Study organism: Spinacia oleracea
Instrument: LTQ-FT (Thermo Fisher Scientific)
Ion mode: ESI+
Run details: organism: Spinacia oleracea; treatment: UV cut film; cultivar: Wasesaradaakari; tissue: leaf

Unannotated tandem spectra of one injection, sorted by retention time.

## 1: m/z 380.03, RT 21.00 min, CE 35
#m/z (Th)|int
311.94|100.0
310.99|28.0
309.98|8.5

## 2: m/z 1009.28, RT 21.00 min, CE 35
#m/z (Th)|int
347.11|100.0
501.02|65.8
331.86|61.6
846.91|61.4
331.13|37.1
776.43|28.5
339.29|28.0
705.67|22.3
811.32|19.6
829.21|15.7
671.02|15.2
795.87|14.4
680.46|13.6
764.52|13.4
977.33|13.2
667.15|12.5
509.05|12.4
352.23|11.0
685.43|11.0
650.25|9.8
839.64|9.0
976.55|8.5
389.16|8.1
651.60|7.0
491.25|6.9
801.11|6.7
332.46|5.9
831.89|5.8

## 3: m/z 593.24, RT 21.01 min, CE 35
#m/z (Th)|int
528.64|100.0
381.27|72.1
532.67|69.4
575.42|35.9
473.44|33.0
474.32|29.3
212.81|25.6
574.20|25.2
545.46|24.5
361.01|23.5
226.92|20.4
550.05|20.1
501.02|17.5
570.95|17.4
472.13|16.8
489.36|15.9
360.07|13.0
255.42|12.6
576.07|11.3
350.30|10.9
480.08|10.9
503.33|10.9
385.35|9.9
417.40|9.3
478.37|8.7
546.57|8.2
412.16|8.2
448.17|7.3

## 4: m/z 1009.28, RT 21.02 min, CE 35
#m/z (Th)|int
347.25|100.0
332.13|71.3
500.86|48.3
960.59|48.2
846.75|41.7
389.28|34.0
509.06|32.4
339.16|21.8
455.44|19.6
860.58|19.3
542.96|18.5
920.38|17.3
851.23|16.8
833.23|15.2
601.20|13.5
321.20|13.5
491.50|12.6
770.35|12.3
878.22|11.2
684.16|10.0
742.17|9.9
966.88|8.4
413.08|8.3
662.82|8.1
317.00|7.8
353.31|7.1
891.45|6.9
633.99|5.7

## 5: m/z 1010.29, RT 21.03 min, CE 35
#m/z (Th)|int
975.08|100.0
470.98|60.3
886.90|58.2
416.27|50.2
942.87|44.0
810.18|42.1
876.01|40.2
918.89|34.0
843.35|33.9
958.16|32.8
930.32|31.3
292.00|30.9
472.51|29.8
332.02|29.1
339.19|25.7
765.41|24.6
296.27|24.4
386.40|23.9
989.50|23.1
572.13|21.5
839.82|16.6
288.96|16.3
878.90|14.5
558.32|13.8
792.69|12.9
663.04|12.9
410.20|12.7
722.86|12.7

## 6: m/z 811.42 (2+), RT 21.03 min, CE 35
#m/z (Th)|int
736.51|100.0
680.50|52.0
679.71|32.6
1164.43|21.1
737.41|20.4
666.10|20.0
1165.43|14.4
788.54|10.9
1065.40|10.0
787.75|9.7
1222.47|9.4
722.35|9.4
793.04|8.5
1221.53|8.3
727.84|8.1
1066.38|7.5
723.07|7.4
994.36|5.0
1166.45|4.4
1223.48|3.7
995.35|3.6
308.19|3.1
793.95|3.0
666.89|2.7
456.31|2.7
421.10|2.5
1136.57|2.1

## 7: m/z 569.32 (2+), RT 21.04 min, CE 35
#m/z (Th)|int
878.35|100.0
765.32|94.0
260.10|60.4
519.32|46.4
373.14|45.2
618.30|33.6
619.14|33.1
551.75|27.1
961.34|24.5
879.52|24.2
444.18|22.4
242.97|16.6
860.41|13.2
520.35|10.4
766.22|10.1
747.25|9.3
943.33|8.7
177.24|8.1
522.84|7.3
471.03|6.4
494.96|6.2
552.41|5.5
619.95|5.0
531.78|5.0
934.41|4.8
542.80|4.7
503.81|4.4
467.27|4.0

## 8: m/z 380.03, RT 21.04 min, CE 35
#m/z (Th)|int
311.95|100.0
311.09|35.5
309.97|8.5

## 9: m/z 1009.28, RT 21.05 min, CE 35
#m/z (Th)|int
347.24|100.0
500.87|38.5
847.07|29.9
389.12|27.3
509.33|26.2
339.12|26.0
332.01|19.8
317.21|15.6
316.20|13.0
990.97|12.7
950.00|12.4
649.45|10.6
951.13|10.0
491.16|9.8
561.20|8.3
652.73|8.0
712.61|7.6
320.74|6.7
626.33|6.3
719.21|6.3
874.64|6.3
399.09|5.7
685.27|5.0
693.17|4.9
501.56|4.7
586.24|4.7
514.12|4.7
816.74|4.6

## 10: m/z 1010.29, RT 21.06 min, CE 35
#m/z (Th)|int
886.36|100.0
882.71|41.2
942.61|32.2
879.57|31.0
666.55|25.2
636.49|24.9
955.17|19.3
898.97|16.2
726.18|12.4
347.23|11.7
854.99|11.7
974.51|10.5
331.93|9.7
664.01|9.3
993.67|9.3
524.36|8.6
870.38|8.0
826.02|7.2
987.47|6.8
794.45|6.8
790.25|6.2
691.29|6.1

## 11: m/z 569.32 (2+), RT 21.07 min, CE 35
#m/z (Th)|int
878.40|100.0
765.23|79.6
260.11|43.4
519.32|30.5
619.31|30.2
551.75|28.9
373.12|28.5
961.37|28.0
618.36|24.6
444.16|18.7
520.22|10.0
747.43|9.8
494.90|8.4
531.85|7.9
860.39|7.5
879.49|6.8
177.13|6.3
542.83|6.2
243.18|5.6
766.29|4.4
602.39|4.3
943.36|4.2
522.95|4.1
471.10|4.0
426.34|3.7
803.34|3.5
917.46|3.3
503.75|3.3

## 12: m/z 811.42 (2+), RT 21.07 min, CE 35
#m/z (Th)|int
736.68|100.0
680.45|48.3
665.99|22.9
679.72|21.0
722.63|17.5
1164.53|13.4
788.20|13.0
1165.49|12.9
1222.47|7.4
1221.43|7.2
1166.57|6.1
1065.46|5.9
793.22|5.9
1066.44|5.5
727.66|5.1
728.62|4.6
666.85|4.2
788.91|4.1
723.42|3.6
994.50|3.6
1223.62|3.4
737.96|3.1
793.92|2.8
995.46|2.6
308.29|2.3
996.50|2.3

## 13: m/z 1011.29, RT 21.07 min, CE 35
#m/z (Th)|int
977.62|100.0
966.70|84.0
726.05|57.5
690.83|56.2
879.43|54.5
869.04|54.4
940.33|40.4
347.32|37.9
389.47|37.7
425.50|30.5
467.72|26.6
453.46|19.2
987.50|15.6
686.29|14.3
749.42|12.8
993.16|11.9
507.25|11.9
659.31|10.9
777.67|9.2

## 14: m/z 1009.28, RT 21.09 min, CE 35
#m/z (Th)|int
347.14|100.0
509.16|67.4
967.11|52.3
990.12|35.4
331.35|35.1
954.93|28.4
914.51|26.5
905.65|23.1
501.05|22.4
846.88|21.4
491.16|19.2
919.42|18.4
332.05|18.0
829.72|18.0
944.60|17.1
985.04|16.3
975.00|15.8
868.56|15.6
339.20|14.3
321.26|11.7
550.97|11.0
764.30|10.7
398.01|10.0
482.78|9.9
833.46|9.1
324.30|9.1
666.53|8.9
662.53|8.9

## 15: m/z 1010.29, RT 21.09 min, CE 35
#m/z (Th)|int
672.91|100.0
894.40|95.3
867.51|84.1
772.27|77.0
993.66|65.9
933.27|58.8
975.13|58.3
803.07|56.4
788.46|54.9
880.40|52.0
943.18|48.2
977.44|42.4
866.74|41.3
568.52|39.8
886.28|35.3
754.35|32.3
491.65|31.3
699.50|29.6
796.47|29.5
938.93|28.9
848.15|27.7
888.42|27.1
991.62|21.3
846.85|20.8
870.49|18.7
885.28|18.0
603.21|17.7
992.46|16.8

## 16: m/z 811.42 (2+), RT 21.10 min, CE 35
#m/z (Th)|int
736.55|100.0
680.01|66.0
722.54|20.9
1164.47|20.4
788.01|18.2
681.01|18.2
737.46|16.4
666.52|15.5
1165.50|14.5
665.77|11.5
1221.47|10.2
1065.45|9.3
1222.52|8.9
793.09|8.5
728.07|6.3
1066.47|5.9
794.07|5.7
788.97|5.7
994.34|5.2
1166.42|4.7
723.44|4.1
995.44|3.0
439.16|3.0
780.43|2.6
1223.45|2.6
456.21|2.2
1067.53|2.2
727.26|2.2

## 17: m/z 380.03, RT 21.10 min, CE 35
#m/z (Th)|int
311.97|100.0
311.01|29.4
310.01|8.1

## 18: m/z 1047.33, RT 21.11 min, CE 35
#m/z (Th)|int
885.04|100.0
1019.14|60.8
1014.35|58.0
968.96|56.5
783.43|54.2
969.78|49.6
673.29|45.8
618.64|43.1
834.24|40.0
685.16|37.2
945.35|36.5
650.41|31.7
865.82|31.0
840.98|28.6
1023.31|28.5
876.52|26.7
759.28|26.1
537.08|24.8
582.69|22.1
425.57|21.9
666.50|21.4
379.83|19.0
623.46|19.0
641.00|17.8
864.38|14.3
921.24|13.9
327.13|13.1
819.22|13.0

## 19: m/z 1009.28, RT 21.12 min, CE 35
#m/z (Th)|int
984.78|100.0
533.11|42.8
772.24|38.2
347.14|37.8
530.19|36.9
850.21|35.0
744.26|30.6
955.49|28.0
991.56|26.1
509.29|24.9
389.31|24.1
692.23|24.0
648.04|23.2
339.43|23.1
928.18|22.6
912.62|21.8
290.04|21.4
766.47|20.7
861.62|18.4
972.61|15.6
721.20|14.5
396.18|14.2
976.90|13.2
639.38|13.1
860.57|11.0
846.23|10.5
717.27|9.6
989.98|9.1

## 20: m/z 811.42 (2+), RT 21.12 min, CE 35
#m/z (Th)|int
680.08|100.0
737.01|95.8
736.32|70.1
666.09|35.9
1164.51|26.5
1165.51|22.5
788.11|21.8
722.57|20.1
680.94|18.6
1221.49|14.1
1222.51|11.7
1065.40|11.2
1066.38|8.8
727.65|8.8
788.88|8.6
793.69|7.9
994.30|6.3
666.90|6.1
995.39|5.9
792.88|5.3
723.42|5.2
1166.46|5.0
728.39|4.9
1223.44|4.7
308.21|3.3
421.26|3.0
671.19|2.5
671.89|2.5

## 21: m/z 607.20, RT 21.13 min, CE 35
#m/z (Th)|int
395.24|100.0
363.24|11.2
575.38|3.9
227.28|2.6

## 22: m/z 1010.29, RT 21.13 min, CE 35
#m/z (Th)|int
980.09|100.0
976.09|91.3
987.33|53.7
981.99|52.1
839.99|52.1
755.40|47.5
918.09|46.9
647.35|38.5
593.33|37.5
497.84|36.6
919.34|31.5
663.21|29.8
968.37|26.5
730.46|24.5
763.01|24.3
754.29|22.7
332.24|20.0
581.40|17.6
766.18|17.6
977.00|16.7
716.07|16.6
967.09|16.2
982.91|15.0
769.12|13.6
985.28|12.3
398.38|11.5
771.92|11.1
739.34|8.4

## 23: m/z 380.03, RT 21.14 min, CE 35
#m/z (Th)|int
311.95|100.0
311.12|32.6
310.08|8.2

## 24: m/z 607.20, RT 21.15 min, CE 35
#m/z (Th)|int
395.23|100.0
363.25|10.9
575.26|3.5
396.35|2.9

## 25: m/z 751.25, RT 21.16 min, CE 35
#m/z (Th)|int
323.20|100.0
559.00|94.7
325.17|51.2
541.18|45.5
311.31|37.7
401.19|29.8
523.15|23.6
291.16|20.5
315.22|19.5
341.24|17.8
347.04|16.3
449.17|16.3
335.29|12.9
337.25|11.7
571.04|11.6
345.24|11.2
215.08|11.1
419.22|10.5
505.05|10.3
321.08|10.2
598.82|10.1
558.11|9.6
251.21|8.9
389.30|8.9
367.26|8.6
327.25|8.2
310.67|7.6
333.20|7.4

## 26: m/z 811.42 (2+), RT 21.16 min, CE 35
#m/z (Th)|int
736.59|100.0
680.06|74.5
666.12|26.0
722.61|20.1
1164.47|19.4
1165.51|18.0
737.42|17.0
680.96|15.1
788.49|12.3
793.38|10.5
1222.44|10.4
1065.42|10.2
1221.49|10.1
787.85|9.7
1066.45|8.0
728.11|6.4
1166.53|5.2
723.47|4.7
994.39|4.7
666.87|4.1
308.22|3.6
1223.40|3.4
995.37|2.9
727.36|2.9
671.55|2.7
421.18|2.3
1136.56|2.1

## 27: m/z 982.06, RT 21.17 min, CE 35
#m/z (Th)|int
828.39|100.0
683.66|59.9
685.41|51.4
877.82|46.2
961.97|44.1
538.33|37.7
735.09|31.3
960.73|27.8
491.21|27.1
570.47|26.6
724.09|25.2
903.66|24.7
955.85|24.2
759.94|24.0
818.78|23.7
926.99|23.4
586.74|22.0
646.02|21.9
485.20|20.0
479.50|19.2
878.57|18.2
439.56|17.3
569.23|17.1
949.31|16.9
502.03|16.6
769.48|16.3
801.54|16.2
819.72|16.1

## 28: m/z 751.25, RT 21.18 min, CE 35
#m/z (Th)|int
558.99|100.0
323.25|93.5
311.07|84.2
522.97|62.5
325.18|59.6
541.10|53.6
505.10|48.0
347.16|38.8
291.24|38.0
401.15|36.5
335.07|26.1
419.19|22.5
315.20|20.9
279.01|18.1
571.14|15.6
261.22|15.3
537.19|13.8
241.12|13.5
353.23|13.4
620.73|11.3
437.03|11.0
333.03|10.9
679.90|9.7
358.92|8.9
341.31|8.8
399.08|8.8
732.86|8.6
379.05|8.5

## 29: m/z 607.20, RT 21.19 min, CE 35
#m/z (Th)|int
395.22|100.0
363.35|10.4
265.16|2.9

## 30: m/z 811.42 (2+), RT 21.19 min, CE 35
#m/z (Th)|int
736.55|100.0
680.00|67.3
1164.45|19.3
722.66|17.6
737.44|14.1
666.57|13.6
788.50|13.3
1165.49|13.0
680.92|12.7
665.78|10.0
1221.41|9.1
1222.44|9.0
1065.38|8.7
787.74|7.4
1066.41|6.5
727.59|6.3
793.53|5.9
1166.51|5.7
994.36|4.1
995.43|3.5
671.39|3.3
657.29|2.8
728.52|2.5
780.30|2.5
308.14|2.4
792.63|2.3
723.55|2.2
1223.37|2.2
